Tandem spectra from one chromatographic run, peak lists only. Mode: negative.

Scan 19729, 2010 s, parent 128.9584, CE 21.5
Major [over 30%]: m/z 85.0280
Moderate [5 to 30%]: m/z 99.9239,101.0233

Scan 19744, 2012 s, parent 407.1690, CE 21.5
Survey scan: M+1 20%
Major [over 30%]: m/z 112.9843
Moderate [5 to 30%]: m/z 68.9942
Minor [up to 5%]: m/z 322.0401

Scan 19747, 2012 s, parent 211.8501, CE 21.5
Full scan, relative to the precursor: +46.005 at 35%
Major [over 30%]: m/z 179.8584,180.8584
Moderate [5 to 30%]: m/z 118.9228,211.8490
Minor [up to 5%]: m/z 167.1071

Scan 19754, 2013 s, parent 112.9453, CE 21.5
Major [over 30%]: m/z 68.9942

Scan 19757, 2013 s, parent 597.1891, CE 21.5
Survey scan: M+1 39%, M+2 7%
Major [over 30%]: m/z 115.9194,158.9745
Moderate [5 to 30%]: m/z 100.9321,112.9843,309.9011,310.9017
Minor [up to 5%]: m/z 91.0211,116.9263,393.8326

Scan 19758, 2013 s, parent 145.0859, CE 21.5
Major [over 30%]: m/z 100.9322,115.9194
Moderate [5 to 30%]: m/z 83.0489,99.0800,99.9243,101.0593,101.9322,116.9196,145.0860
Minor [up to 5%]: m/z 60.9172,67.0101,69.0398,116.9268,127.0391

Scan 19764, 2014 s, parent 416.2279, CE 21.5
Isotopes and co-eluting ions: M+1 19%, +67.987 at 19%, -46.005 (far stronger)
Major [over 30%]: m/z 71.1937,71.1980,71.2012,130.6467,212.9104,239.4577,243.9135,266.3683
Moderate [5 to 30%]: m/z 64.2658,70.4316,71.1882,78.0646

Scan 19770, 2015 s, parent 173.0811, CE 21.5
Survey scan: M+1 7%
Major [over 30%]: m/z 111.0801,173.0811
Moderate [5 to 30%]: m/z 59.0122,78.9530,112.9842,129.0537
Minor [up to 5%]: m/z 58.9917,76.9575,89.0228,99.9243,116.9275,125.9268,127.1111,129.0908,129.8777,145.0864,155.8860,156.8935

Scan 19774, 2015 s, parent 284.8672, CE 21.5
Major [over 30%]: m/z 252.8770
Moderate [5 to 30%]: m/z 112.9842,158.8894
Minor [up to 5%]: m/z 284.8665

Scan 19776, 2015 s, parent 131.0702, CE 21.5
Major [over 30%]: m/z 85.0643,87.0436,113.9249,131.0702
Moderate [5 to 30%]: m/z 64.0236,99.9243,113.0225

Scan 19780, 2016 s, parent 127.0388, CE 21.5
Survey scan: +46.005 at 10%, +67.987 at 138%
Major [over 30%]: m/z 83.0488,127.0391
Moderate [5 to 30%]: m/z 50.9750,99.0762

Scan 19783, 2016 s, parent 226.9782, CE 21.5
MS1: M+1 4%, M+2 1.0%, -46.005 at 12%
Major [over 30%]: m/z 112.9842
Moderate [5 to 30%]: m/z 68.9943

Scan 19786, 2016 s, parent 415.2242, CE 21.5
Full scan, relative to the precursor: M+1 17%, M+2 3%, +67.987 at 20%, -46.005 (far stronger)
Major [over 30%]: m/z 112.9838,200.8500,212.9108,213.9131,241.9132,242.9119,298.8499
Moderate [5 to 30%]: m/z 94.8603,146.9906,199.8495,309.2583,351.1562

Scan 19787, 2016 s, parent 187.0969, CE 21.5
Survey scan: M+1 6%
Major [over 30%]: m/z 125.0959,187.0969
Moderate [5 to 30%]: m/z 99.9242,142.8970,143.8979,158.8920,159.8929
Minor [up to 5%]: m/z 59.0123,100.9325,112.9834,115.9193,116.9272,125.0600,126.0995,129.0547,141.1278,143.0704,143.1061,169.0862,175.9414

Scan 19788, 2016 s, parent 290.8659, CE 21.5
Major [over 30%]: m/z 258.8757
Moderate [5 to 30%]: m/z 164.8877
Minor [up to 5%]: m/z 258.8478,258.9044,290.8677

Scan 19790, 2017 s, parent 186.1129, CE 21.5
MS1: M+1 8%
Major [over 30%]: m/z 125.0958,186.1127
Moderate [5 to 30%]: m/z 142.8969,158.8921
Minor [up to 5%]: m/z 91.8665,97.0651,99.9243,112.9843,140.0073,143.0698,169.0864

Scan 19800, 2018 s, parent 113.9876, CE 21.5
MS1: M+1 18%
Major [over 30%]: m/z 68.9943,69.9976
Moderate [5 to 30%]: m/z 59.0488,113.9876
Minor [up to 5%]: m/z 57.0331,97.9299

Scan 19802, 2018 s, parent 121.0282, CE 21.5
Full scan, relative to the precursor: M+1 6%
Major [over 30%]: m/z 121.0282
Minor [up to 5%]: m/z 53.0144,56.9607,61.9869,94.0285

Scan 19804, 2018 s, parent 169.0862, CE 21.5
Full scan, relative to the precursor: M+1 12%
Major [over 30%]: m/z 125.0959,169.0861
Moderate [5 to 30%]: m/z 69.9161,71.0487,97.0642,125.0592,126.0990
Minor [up to 5%]: m/z 100.9309,123.0805,134.8637

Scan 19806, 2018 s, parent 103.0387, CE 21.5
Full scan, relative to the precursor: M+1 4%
Major [over 30%]: m/z 57.0331,59.0487
Moderate [5 to 30%]: m/z 59.0122,103.0387
Minor [up to 5%]: m/z 53.0786

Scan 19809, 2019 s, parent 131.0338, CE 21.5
Major [over 30%]: m/z 85.0644,87.0437,113.9251,131.0341
Moderate [5 to 30%]: m/z 113.0229

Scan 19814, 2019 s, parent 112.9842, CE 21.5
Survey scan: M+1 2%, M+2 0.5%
Major [over 30%]: m/z 68.9942
Moderate [5 to 30%]: m/z 69.0544,112.9842
Minor [up to 5%]: m/z 59.0487

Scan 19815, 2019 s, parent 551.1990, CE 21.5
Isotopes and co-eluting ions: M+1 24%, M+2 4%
Major [over 30%]: m/z 112.9842
Moderate [5 to 30%]: m/z 68.9942

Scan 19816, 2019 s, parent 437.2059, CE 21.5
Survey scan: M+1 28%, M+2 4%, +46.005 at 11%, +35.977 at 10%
Major [over 30%]: m/z 112.9842
Moderate [5 to 30%]: m/z 68.9942

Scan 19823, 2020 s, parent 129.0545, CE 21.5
Major [over 30%]: m/z 85.0281,129.0543
Moderate [5 to 30%]: m/z 61.9867,90.0337,93.0484,101.0231

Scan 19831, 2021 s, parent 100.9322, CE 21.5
Major [over 30%]: m/z 100.9322
Minor [up to 5%]: m/z 57.9311

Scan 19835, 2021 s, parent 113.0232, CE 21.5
Major [over 30%]: m/z 68.9942
Minor [up to 5%]: m/z 59.0487

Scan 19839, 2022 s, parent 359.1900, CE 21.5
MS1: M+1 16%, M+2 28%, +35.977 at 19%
Major [over 30%]: m/z 69.9044,233.1656
Moderate [5 to 30%]: m/z 61.9469,78.0883,112.9842,141.0404,146.0317,158.9741,173.9244,199.8490,211.8561,247.8475,268.7863,295.1821

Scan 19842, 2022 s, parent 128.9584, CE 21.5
Major [over 30%]: m/z 85.0281
Moderate [5 to 30%]: m/z 66.0234,80.9394,116.9054

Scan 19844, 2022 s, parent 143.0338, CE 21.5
Major [over 30%]: m/z 60.0108,98.9373,99.0436,113.9249

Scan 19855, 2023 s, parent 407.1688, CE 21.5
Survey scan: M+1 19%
Major [over 30%]: m/z 112.9842
Moderate [5 to 30%]: m/z 68.9942
Minor [up to 5%]: m/z 54.0112,99.0216,243.9733,348.9825,364.7167

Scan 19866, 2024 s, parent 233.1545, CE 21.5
Major [over 30%]: m/z 233.1525
Moderate [5 to 30%]: m/z 112.9840,138.9987,157.8843,159.8933,188.9414,200.9397,201.9402
Minor [up to 5%]: m/z 75.9234,83.0488,84.0787,99.9241,100.9248,116.9191,133.0414,137.0036,142.1541,144.9521,145.9224,158.8737,158.8842,158.8928,159.0649,176.9421,189.9403,200.8654,201.8648

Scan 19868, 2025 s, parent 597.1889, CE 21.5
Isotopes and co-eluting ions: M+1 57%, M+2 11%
Major [over 30%]: m/z 115.9193,158.9745
Moderate [5 to 30%]: m/z 100.9322,112.9843,309.9018,310.9016
Minor [up to 5%]: m/z 137.1575,183.8538,239.7282

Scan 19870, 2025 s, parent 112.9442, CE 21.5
Major [over 30%]: m/z 68.9943
Minor [up to 5%]: m/z 59.0487

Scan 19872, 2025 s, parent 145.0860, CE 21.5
Major [over 30%]: m/z 100.9322,115.9194
Moderate [5 to 30%]: m/z 83.0488,99.0801,99.9243,101.0594,116.9194,145.0859
Minor [up to 5%]: m/z 50.9917,73.0111,101.9323,116.9269

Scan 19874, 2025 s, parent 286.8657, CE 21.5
Major [over 30%]: m/z 254.8753
Moderate [5 to 30%]: m/z 112.9845,160.8875,255.8759
Minor [up to 5%]: m/z 77.1075,119.9674,151.1621,168.8975,202.9954

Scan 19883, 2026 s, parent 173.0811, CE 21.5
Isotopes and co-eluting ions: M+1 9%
Major [over 30%]: m/z 111.0802,173.0810
Moderate [5 to 30%]: m/z 59.0122,76.9573,112.9843,127.1115,129.0544,129.0907,156.8937
Minor [up to 5%]: m/z 54.0792,78.9531,99.9245,102.9501,106.1454,120.0059,128.8798,129.8777,155.8858

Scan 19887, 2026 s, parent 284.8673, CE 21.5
Major [over 30%]: m/z 252.8771
Moderate [5 to 30%]: m/z 112.9842,158.8894
Minor [up to 5%]: m/z 124.8579,167.1794,284.8682

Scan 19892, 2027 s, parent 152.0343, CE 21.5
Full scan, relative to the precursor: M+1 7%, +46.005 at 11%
Major [over 30%]: m/z 152.0342
Moderate [5 to 30%]: m/z 108.0443
Minor [up to 5%]: m/z 67.9464,80.9678,120.8962,122.0359,145.0425

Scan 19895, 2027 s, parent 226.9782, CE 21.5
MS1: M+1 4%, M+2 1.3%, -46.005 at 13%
Major [over 30%]: m/z 112.9842
Moderate [5 to 30%]: m/z 68.9942

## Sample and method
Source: Solanum lycopersicum
MS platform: Thermo Q Exactive Plus Orbitrap
Treatment: hypoxia (48 h waterlogging)
Strain: Moneymaker
Extract: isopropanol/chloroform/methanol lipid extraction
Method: C30 reversed phase, negative mode
Material: roots
Sample: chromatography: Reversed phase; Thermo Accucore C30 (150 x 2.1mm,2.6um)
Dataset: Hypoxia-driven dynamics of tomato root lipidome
